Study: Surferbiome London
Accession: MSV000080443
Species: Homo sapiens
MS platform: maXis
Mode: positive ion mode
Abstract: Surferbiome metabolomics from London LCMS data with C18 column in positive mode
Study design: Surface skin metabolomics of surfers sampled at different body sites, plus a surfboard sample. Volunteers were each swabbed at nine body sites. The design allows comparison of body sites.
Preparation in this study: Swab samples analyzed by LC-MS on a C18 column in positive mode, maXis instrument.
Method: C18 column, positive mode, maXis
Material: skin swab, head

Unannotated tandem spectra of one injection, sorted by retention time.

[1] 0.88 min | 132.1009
[132.1020,10000]
[86.0942,7070]
[113.0620,1321]
[97.9916,1204]
[113.9639,1146]
[87.0953,1068]
[86.8699,155]

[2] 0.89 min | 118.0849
[118.0843,10000]
[108.9576,1864]
[101.0614,591]

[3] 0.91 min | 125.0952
[125.0934,10000]
[84.9629,4011]
[97.0063,3765]
[107.0838,2900]
[106.9872,2715]
[106.9419,2346]
[98.9998,1914]

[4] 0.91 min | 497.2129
[337.1068,10000]
[338.1083,4106]
[337.1484,1278]
[153.0543,1112]
[185.0809,1044]
[339.1095,956]
[194.0520,888]
[167.0806,800]
[365.1349,771]
[283.1586,751]

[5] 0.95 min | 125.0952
[125.0951,10000]
[107.0892,3767]
[79.0522,2034]
[83.0445,1700]

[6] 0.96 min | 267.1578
[267.1554,10000]
[240.9779,4846]
[201.0742,4785]
[209.1165,4541]
[180.0976,4478]
[132.1011,4233]
[171.1209,3987]
[191.1407,3865]
[86.0973,3682]
[105.0286,3682]

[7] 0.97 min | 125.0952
[125.0946,10000]
[107.0839,5791]
[83.0898,3169]
[95.0856,2920]
[80.0557,2673]
[99.0909,2625]
[102.9650,2573]
[97.0965,2524]
[106.9919,2426]
[99.0771,2079]

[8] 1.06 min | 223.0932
[223.0947,10000]
[133.0936,3320]
[167.0858,3284]
[153.1268,2686]
[149.0965,2649]
[177.0534,2388]
[180.0175,2313]
[205.1629,2277]
[215.0715,2277]
[203.0925,2201]

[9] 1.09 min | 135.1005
[117.0934,10000]
[135.1028,9521]
[79.0133,4790]
[88.1084,4131]
[125.0358,4072]
[89.0571,3892]
[92.0818,3293]
[112.0525,1078]

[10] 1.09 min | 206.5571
[105.0295,10000]
[190.0868,6001]
[105.0775,5918]
[204.0578,5752]
[188.0661,5581]
[144.0844,5415]
[91.0509,5332]
[107.0839,5249]
[160.0089,5249]
[172.1064,5083]

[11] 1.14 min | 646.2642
[149.0579,10000]
[337.1055,6943]
[315.1225,5884]
[332.1463,2996]
[150.0651,2637]
[84.0183,1920]
[473.1169,1646]
[333.1781,1329]
[468.9852,1224]
[267.0364,1202]

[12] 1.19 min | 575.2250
[365.1347,10000]
[337.1040,5513]
[233.0821,3345]
[366.1426,3345]
[343.1152,2793]
[403.0996,2720]
[269.0964,2354]
[116.1161,2242]
[324.1566,2242]
[199.0615,2206]

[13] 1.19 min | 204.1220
[188.0690,10000]
[146.0603,7290]
[177.1353,4880]
[114.0519,4036]
[125.0935,3916]
[187.0969,3613]
[161.9685,3555]
[105.0387,3433]
[141.0840,3433]
[199.0701,3374]

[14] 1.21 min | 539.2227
[337.1043,10000]
[225.1110,4336]
[338.1082,3323]
[365.1418,1277]
[336.8952,1179]
[157.0879,1080]
[165.0646,1015]
[417.0391,966]
[339.1245,933]
[356.1012,917]

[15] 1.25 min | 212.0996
[149.0590,10000]
[105.0333,7056]
[167.0692,1365]
[195.1018,1304]
[156.0704,1227]
[99.0433,1196]
[125.0614,1166]
[155.0638,1151]
[106.0291,1119]
[199.0841,1074]

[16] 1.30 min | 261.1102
[143.1059,10000]
[109.0677,9056]
[220.0588,8918]
[224.1321,8786]
[122.1584,8648]
[243.1550,8245]
[126.0603,8107]
[141.0878,7974]
[201.1087,7704]
[207.1436,7704]

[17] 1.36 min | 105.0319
[105.0316,10000]
[105.0733,2607]

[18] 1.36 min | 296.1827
[183.0998,10000]
[218.0640,2078]
[184.1057,2047]
[245.1490,1899]
[115.0369,1869]
[228.0806,1869]
[125.0957,1840]
[239.2373,1840]
[171.1026,1810]
[123.0807,1692]

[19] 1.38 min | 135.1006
[135.1010,10000]
[89.0558,5791]
[117.0907,5562]
[86.0917,4136]
[91.0717,3232]
[109.0656,3008]

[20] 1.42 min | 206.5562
[105.0331,10000]
[188.0721,7241]
[121.1278,5386]
[204.0632,5322]
[147.0750,5127]
[170.0899,5127]
[195.1378,4102]
[195.0503,3845]
[179.0000,3782]
[118.0584,3589]

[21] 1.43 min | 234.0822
[234.0786,10000]
[105.0314,8033]
[157.0279,6167]
[181.0897,6071]
[207.0577,5699]
[216.0490,5699]
[216.1367,5510]
[129.1048,5326]
[211.0513,5138]
[171.0635,5046]

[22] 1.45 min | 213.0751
[177.0505,10000]
[195.0656,9585]
[149.0575,7603]
[151.0390,7520]
[155.0703,6611]
[139.0396,5952]
[155.0842,5869]
[84.9574,5786]
[179.1076,5703]
[105.0488,5537]

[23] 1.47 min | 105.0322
[105.0314,10000]
[84.7395,1259]

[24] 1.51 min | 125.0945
[125.0951,10000]
[107.0846,6230]
[83.0824,3298]
[83.0480,3088]
[107.0631,2776]
[105.0671,2722]
[108.0434,2461]

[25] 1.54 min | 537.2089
[337.1047,10000]
[338.1079,1620]
[225.1106,1432]
[337.1415,1163]
[339.1070,875]
[223.0914,845]
[325.2455,815]
[307.1426,636]
[535.2139,626]
[239.9111,606]

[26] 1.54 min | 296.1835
[183.0988,10000]
[83.0843,3347]
[257.2398,3220]
[165.0916,2881]
[86.0935,2839]
[121.0404,2839]
[181.0791,2754]
[279.1571,2754]
[224.0665,2627]
[155.1480,2457]

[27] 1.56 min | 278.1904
[278.1920,10000]
[203.0797,2996]
[232.0606,2856]
[193.1300,2612]
[183.1327,2474]
[207.0293,2439]
[126.9995,2264]
[243.1241,2230]
[91.0527,2195]
[251.0228,2195]

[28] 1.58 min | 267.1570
[267.1555,10000]
[209.1138,4956]
[251.1581,4956]
[155.1455,3044]
[155.0713,2869]
[85.0619,2695]
[249.1444,2478]
[121.0426,2435]
[234.1364,2435]
[124.1105,2391]

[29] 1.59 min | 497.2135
[337.1048,10000]
[338.1078,2695]
[167.0677,1143]
[209.0805,1074]
[185.0771,1025]
[339.1084,908]
[137.0537,781]
[338.1617,752]
[351.2189,742]
[184.1104,723]

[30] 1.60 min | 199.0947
[181.0871,10000]
[183.1019,9424]
[140.0468,8687]
[199.0958,7949]
[163.1114,6968]
[95.0474,6475]
[109.0967,5737]
[155.0767,5737]
[99.0433,5654]
[153.1366,5244]

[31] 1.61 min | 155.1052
[155.1035,10000]
[120.0909,8235]
[99.0077,6762]
[109.1022,6762]
[119.0519,6762]
[79.0556,6667]
[83.0480,6176]
[140.0399,5981]
[96.0863,5784]
[131.9733,5784]

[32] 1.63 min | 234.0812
[234.0804,10000]
[215.0890,5278]
[217.0497,4533]
[169.1555,4221]
[216.0872,4159]
[121.0623,4035]
[178.0361,3974]
[159.0648,3789]
[223.0651,3725]
[169.0211,3601]

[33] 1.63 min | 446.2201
[132.1001,10000]
[133.1246,4270]
[133.1062,4094]
[151.0676,3977]
[202.0740,3977]
[326.0600,3977]
[333.0643,3684]
[396.3200,3625]
[149.0591,3567]
[118.0823,3450]

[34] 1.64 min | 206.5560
[187.0949,10000]
[195.0464,7080]
[203.0614,6372]
[165.0672,6108]
[160.9891,5928]
[125.0980,5664]
[169.0829,5400]
[105.0326,5220]
[124.0840,5132]
[159.0573,5132]

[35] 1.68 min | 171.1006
[171.1038,10000]
[148.9760,6577]
[153.0895,6030]
[153.0505,3640]
[126.0290,3206]
[109.1013,3152]
[107.0864,3098]
[126.0959,3098]
[123.0850,3044]
[125.0935,3044]

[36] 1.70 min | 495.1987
[337.1070,10000]
[338.1075,2074]
[185.0793,1180]
[339.1160,687]
[317.1231,603]
[265.0778,538]
[337.6981,538]
[170.0607,441]
[209.0842,408]
[299.1130,395]

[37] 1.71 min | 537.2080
[337.1038,10000]
[365.1363,1482]
[181.0510,1313]
[226.1110,1300]
[339.1164,1183]
[338.1063,1079]
[225.1115,1014]
[184.0726,910]
[256.1283,884]
[114.0964,858]

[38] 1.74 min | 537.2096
[337.1047,10000]
[338.1091,1945]
[225.1093,1865]
[223.0948,1039]
[366.1396,968]
[337.1399,844]
[383.1442,666]
[282.0844,604]
[309.1039,604]
[197.0755,568]

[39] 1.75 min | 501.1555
[337.1049,10000]
[139.0632,8400]
[338.1142,8300]
[209.0794,7497]
[342.0889,7497]
[197.0783,6600]
[256.0936,6600]
[348.1191,6501]
[179.0694,6298]
[187.0568,6199]

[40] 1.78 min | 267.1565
[133.0949,10000]
[249.0425,9263]
[161.1373,8971]
[165.0901,8971]
[251.1203,8971]
[256.1475,8971]
[233.1216,8234]
[250.1448,8234]
[156.0730,8088]
[81.1085,7942]

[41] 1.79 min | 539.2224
[337.1053,10000]
[338.1093,2216]
[225.1121,1542]
[226.1141,779]
[212.0416,649]
[338.1807,641]
[276.0902,601]
[201.0495,552]
[334.2733,528]
[297.1145,511]

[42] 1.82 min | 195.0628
[195.0598,10000]
[99.0414,6228]
[179.1066,5654]
[186.1092,5327]
[136.0708,5163]
[193.0858,5000]
[177.0137,4916]
[151.0871,4837]
[125.0202,4753]
[179.0640,4673]

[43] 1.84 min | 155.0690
[155.0693,10000]
[140.0442,9736]
[110.1020,6195]
[119.0889,6017]
[137.0607,6017]
[137.0941,5931]
[93.0721,5399]
[111.0615,5310]
[139.0773,4957]
[96.0903,4779]

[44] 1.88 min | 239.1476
[163.0737,10000]
[239.1469,8247]
[139.0796,3650]
[207.0608,3459]
[193.1190,3318]
[220.1356,3318]
[138.0967,3269]
[81.0709,3223]
[179.0701,3127]
[95.0797,3032]

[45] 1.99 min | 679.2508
[365.1353,10000]
[337.1050,5347]
[366.1399,1670]
[338.1093,1469]
[367.1343,680]
[243.0963,483]
[366.1891,359]
[163.0730,340]
[249.1054,320]
[336.9429,291]

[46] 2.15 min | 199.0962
[140.1063,10000]
[181.0867,9160]
[163.0803,5752]
[158.1127,4734]
[183.1020,4646]
[176.9686,3540]
[91.0565,3496]
[183.0627,3142]
[195.0463,3142]
[109.0968,3054]

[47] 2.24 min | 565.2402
[251.1252,10000]
[337.1052,2874]
[252.1295,1790]
[365.1388,1180]
[369.1236,875]
[143.0101,739]
[385.1579,690]
[209.0763,682]
[167.0709,674]
[181.0847,666]

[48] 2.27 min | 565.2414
[251.1252,10000]
[252.1289,2253]
[337.1071,2009]
[185.0771,1725]
[365.1364,1405]
[249.1057,1050]
[231.1008,1022]
[323.1545,974]
[308.1187,751]
[181.0841,730]

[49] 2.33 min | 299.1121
[268.0678,10000]
[277.0715,3862]
[185.0837,3445]
[209.0830,2722]
[194.0600,2527]
[251.0881,2417]
[295.0601,2139]
[91.0185,2111]
[281.0982,2111]
[109.0635,2056]

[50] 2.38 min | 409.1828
[409.1852,10000]
[250.0693,1192]
[379.1260,1133]
[139.0404,1061]
[307.2089,1003]
[238.1073,988]
[267.1955,988]
[374.4572,959]
[157.0828,945]
[165.0594,945]

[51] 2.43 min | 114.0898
[114.0905,10000]
[89.1056,908]
[95.0854,881]
[97.0591,583]
[107.8855,515]

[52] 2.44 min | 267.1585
[249.1151,10000]
[112.0862,8252]
[173.0950,5631]
[209.0809,5387]
[137.0567,5099]
[187.0768,4806]
[209.1219,4712]
[250.1150,3836]
[187.0431,3739]
[153.8903,3545]

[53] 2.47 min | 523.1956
[337.1049,10000]
[145.0491,2144]
[338.1107,2063]
[307.1039,1881]
[281.1358,1688]
[103.0363,1445]
[209.0779,1445]
[181.0849,1305]
[213.1111,1072]
[127.0368,1031]

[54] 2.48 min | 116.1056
[116.1067,10000]
[97.0631,1135]
[100.0389,954]

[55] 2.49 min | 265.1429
[265.1461,10000]
[249.1081,4539]
[187.0771,3242]
[161.0976,2134]
[175.0751,2113]
[249.1450,1674]
[159.1117,1611]
[175.1172,1589]
[209.1339,1589]
[218.0493,1444]

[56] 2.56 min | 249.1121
[249.1131,10000]
[231.1438,1658]
[131.0879,1522]
[231.1242,1427]
[157.0803,1399]
[213.1487,1359]
[215.1282,1263]
[191.0672,1250]
[204.0772,1223]
[238.1072,1196]

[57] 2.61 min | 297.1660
[297.1668,10000]
[203.0692,1963]
[245.1176,1525]
[149.0605,1403]
[105.0672,1244]
[131.0432,1183]
[181.0523,1158]
[97.0248,1073]
[281.1401,1073]
[261.1473,939]

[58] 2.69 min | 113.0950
[113.0952,10000]
[95.0841,7793]
[93.0686,1241]
[96.0881,1127]

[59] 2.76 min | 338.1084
[338.1087,10000]
[301.1455,1594]
[183.0951,1454]
[249.1019,1084]
[319.1420,957]
[119.0867,944]
[163.0354,944]
[329.1110,931]
[123.0797,906]
[193.1797,906]

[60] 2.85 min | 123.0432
[123.0441,10000]
[79.0517,1606]
[105.0313,1481]
[93.0745,1257]
[109.0324,1243]
[97.0220,1118]
[100.0332,922]
[88.0206,894]
[106.0434,894]
[80.0549,880]

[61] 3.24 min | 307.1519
[307.1529,10000]
[291.1331,3765]
[289.1363,1539]
[167.1096,1525]
[189.1700,1135]
[171.1246,1104]
[177.1277,1089]
[113.0903,1073]
[160.0719,1073]
[271.1547,1058]

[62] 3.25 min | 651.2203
[337.1056,10000]
[338.1088,1819]
[335.1826,1171]
[307.1536,1044]
[339.1104,609]
[336.1922,560]
[366.1381,511]
[337.1573,435]
[351.2167,422]
[381.1947,357]

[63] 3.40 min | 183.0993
[183.1014,10000]
[123.0774,3494]
[123.1182,2854]
[141.9555,2773]
[165.0889,2747]
[137.1317,2240]
[116.0305,2134]
[161.0998,1974]
[156.1389,1947]
[109.1004,1920]

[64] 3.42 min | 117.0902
[117.0901,10000]
[89.0572,2144]
[87.0443,756]
[107.0674,375]
[75.0413,363]
[90.0615,363]
[97.0690,322]
[89.1263,152]
[111.9662,111]

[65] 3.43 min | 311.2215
[293.2096,10000]
[127.1127,9932]
[105.0713,9590]
[183.1086,9180]
[159.1186,8770]
[153.0888,8696]
[173.1263,8286]
[99.0407,8149]
[275.1609,8149]
[125.0975,8013]

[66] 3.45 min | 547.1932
[337.1054,10000]
[233.0793,1318]
[338.1095,1024]
[181.0499,876]
[335.1854,808]
[335.1434,464]
[339.1080,458]
[167.0721,347]
[234.0807,332]
[337.1637,310]

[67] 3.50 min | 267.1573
[267.1588,10000]
[152.0813,1573]
[129.0529,1384]
[249.1488,1302]
[163.0759,1208]
[137.0952,1154]
[99.0422,1085]
[250.1497,1045]
[246.0993,1031]
[207.1351,1004]

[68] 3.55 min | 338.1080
[338.1060,10000]
[125.0941,2661]
[99.0414,1915]
[127.0715,1637]
[261.1552,1448]
[320.1927,1403]
[333.1114,1316]
[202.1277,1126]
[302.1768,1082]
[198.0841,1067]

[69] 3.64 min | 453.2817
[453.2832,10000]
[451.2650,3960]
[451.2309,3079]
[435.2684,992]
[233.0776,713]
[245.1440,706]
[415.2468,624]
[123.0839,595]
[263.1651,595]
[265.1391,595]

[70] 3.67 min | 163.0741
[163.0729,10000]
[105.0312,6924]
[101.0974,1947]
[89.0549,1726]
[123.0761,1659]
[153.0529,1305]
[145.0569,1217]
[146.0882,1106]
[123.0453,995]
[106.0393,952]

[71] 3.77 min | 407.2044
[407.2055,10000]
[405.1906,3425]
[233.0789,3357]
[405.2233,2292]
[235.1314,2196]
[251.1241,2072]
[234.0798,1892]
[373.1860,1892]
[249.1446,1616]
[227.1232,1533]

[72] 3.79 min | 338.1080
[338.1087,10000]
[336.1864,2597]
[149.0927,2011]
[321.1683,1901]
[99.0802,1554]
[85.1023,1462]
[319.1552,1298]
[197.1202,1280]
[204.1535,1280]
[140.8859,1262]

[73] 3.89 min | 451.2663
[451.2657,10000]
[449.2520,6357]
[335.1853,1225]
[177.1288,1107]
[125.0581,1066]
[433.2475,1024]
[431.2278,1006]
[193.1208,914]
[209.0816,872]
[227.1315,831]

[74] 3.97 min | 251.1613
[251.1630,10000]
[215.1093,2313]
[131.0842,1759]
[99.0789,1687]
[219.1132,1687]
[133.1015,1615]
[219.0926,1615]
[121.0601,1591]
[218.0875,1591]
[94.0744,1542]

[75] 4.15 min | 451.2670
[451.2668,10000]
[449.2510,2788]
[335.1814,1842]
[431.2682,1768]
[243.0655,1127]
[227.1264,1110]
[245.1364,1086]
[163.0733,1044]
[143.1120,905]
[377.1977,897]

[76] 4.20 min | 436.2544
[401.2169,10000]
[227.1252,3964]
[213.1111,3843]
[402.2198,3255]
[231.1221,3086]
[245.1384,2999]
[319.1506,1540]
[157.0845,1432]
[434.2613,1303]
[383.2072,1134]

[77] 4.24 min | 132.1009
[86.0942,10000]
[132.0994,6255]
[75.0410,1407]
[96.0416,1255]
[89.0607,1082]
[89.9464,974]

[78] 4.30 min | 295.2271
[277.2164,10000]
[125.0966,6777]
[133.1010,5654]
[278.2178,5000]
[151.1107,4861]
[161.1317,4861]
[293.1739,4626]
[235.1616,4438]
[147.1157,4111]
[203.1834,3972]

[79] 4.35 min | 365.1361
[365.1376,10000]
[363.2087,1764]
[167.0703,1583]
[201.2017,1292]
[226.1185,1236]
[220.1119,1194]
[293.2110,1139]
[285.1003,1055]
[199.1206,1042]
[211.1341,1042]

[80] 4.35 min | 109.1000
[109.0999,10000]
[87.0016,3215]
[95.9812,2010]
[96.1078,1759]

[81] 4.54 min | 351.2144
[351.2155,10000]
[349.1980,1263]
[149.0584,1011]
[331.1951,913]
[135.0803,905]
[193.1273,856]
[183.1005,815]
[333.1623,815]
[139.1054,701]
[241.1649,701]

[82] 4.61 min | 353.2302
[353.2294,10000]
[351.2162,7925]
[202.0655,2162]
[291.1909,2133]
[143.0863,2075]
[184.0673,2018]
[181.0841,1989]
[310.1776,1902]
[351.2600,1902]
[109.0644,1874]

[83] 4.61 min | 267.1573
[267.1578,10000]
[249.1520,3879]
[117.0541,2676]
[208.1462,2610]
[177.0824,2474]
[85.0268,2307]
[147.0872,2307]
[258.1526,2274]
[161.0969,2174]
[206.1036,2174]

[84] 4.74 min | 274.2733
[274.2739,10000]
[123.1182,981]
[256.2589,981]
[121.0754,908]
[99.0786,847]
[243.0527,822]
[205.0490,810]
[196.0777,786]
[264.1176,786]
[175.1119,773]

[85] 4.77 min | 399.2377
[399.2415,10000]
[155.1054,5840]
[193.1194,5220]
[127.1084,4087]
[211.1322,4050]
[363.2246,4014]
[379.2519,3870]
[363.1731,3723]
[301.1696,3687]
[212.1300,3577]

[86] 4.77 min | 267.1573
[267.1570,10000]
[251.1983,5435]
[250.1889,3977]
[191.1077,2952]
[167.0925,2874]
[234.1152,2834]
[251.2289,2717]
[121.0960,2637]
[256.1190,2559]
[123.0410,2480]

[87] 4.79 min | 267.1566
[267.1577,10000]
[215.1793,3999]
[264.1467,2881]
[151.0455,2678]
[207.1008,2610]
[176.0760,2507]
[166.1056,2474]
[171.0558,2305]
[136.0857,2238]
[109.0657,2203]

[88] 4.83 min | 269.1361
[269.1374,10000]
[111.0794,786]
[151.0748,776]
[241.1135,756]
[239.1144,727]
[151.1099,707]
[97.0984,678]
[193.1797,648]
[93.0687,629]
[179.1048,629]

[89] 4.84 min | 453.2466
[453.2469,10000]
[451.2653,3350]
[227.1264,1887]
[203.1066,1545]
[225.1212,1427]
[171.0766,1356]
[167.1063,1050]
[249.1836,979]
[169.0985,944]
[363.2222,920]

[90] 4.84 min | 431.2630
[227.1278,10000]
[413.2541,7593]
[395.2785,5771]
[245.1375,4595]
[415.2383,2998]
[165.1246,2913]
[377.2693,2800]
[396.2856,2773]
[125.0942,2549]
[185.0790,2549]

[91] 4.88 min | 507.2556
[261.1093,10000]
[505.3086,1600]
[269.1351,1313]
[262.1140,1071]
[123.0410,466]
[159.1158,430]
[263.2043,426]
[487.3366,426]
[153.0924,410]
[349.1992,410]

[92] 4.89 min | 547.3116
[337.1028,10000]
[213.1129,4958]
[189.1125,4897]
[387.2322,4358]
[359.2057,4170]
[545.3472,3962]
[369.2225,3464]
[529.3029,3464]
[245.1385,3237]
[401.2180,3237]

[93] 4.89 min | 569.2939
[569.2931,10000]
[567.3192,5620]
[321.2035,4580]
[535.3238,2986]
[566.3696,2788]
[163.0710,2676]
[567.2715,2676]
[143.1125,2566]
[411.2311,2456]
[125.0963,2412]

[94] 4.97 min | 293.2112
[293.2126,10000]
[275.2013,8911]
[149.0979,7363]
[239.1968,5952]
[277.2173,5454]
[276.2022,4727]
[211.2054,4500]
[221.1922,4182]
[133.0952,3999]
[233.1462,3999]

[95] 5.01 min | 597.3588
[597.3603,10000]
[595.3486,2766]
[594.3303,1874]
[151.1068,1415]
[211.1281,1403]
[143.1054,1365]
[337.0976,1353]
[580.3620,1278]
[211.0938,1266]
[293.1774,1254]

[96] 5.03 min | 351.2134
[351.2163,10000]
[349.1943,2756]
[334.2317,2219]
[191.1047,2079]
[145.1017,2056]
[85.0289,2009]
[333.3008,1776]
[341.1626,1776]
[297.2427,1753]
[145.0690,1729]

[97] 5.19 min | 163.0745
[163.0726,10000]
[105.0321,8716]
[151.1067,1331]
[125.9822,1263]
[122.0991,1241]
[84.9557,1198]
[107.0818,1020]

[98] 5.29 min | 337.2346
[337.2345,10000]
[335.2185,3693]
[263.0783,2015]
[335.1821,1767]
[311.1796,1449]
[113.0583,1379]
[137.0917,1379]
[318.6685,1343]
[155.1059,1290]
[75.0461,1202]

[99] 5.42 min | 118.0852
[118.0843,10000]
[101.0236,3191]
[91.0508,2047]
[99.0790,1476]

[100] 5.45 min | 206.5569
[204.0540,10000]
[124.0906,5469]
[198.0226,4688]
[196.0443,4297]
[109.0242,3906]
[160.9860,3906]
[178.9964,3906]
[105.0323,3828]
[149.0950,3750]
[197.0141,3125]
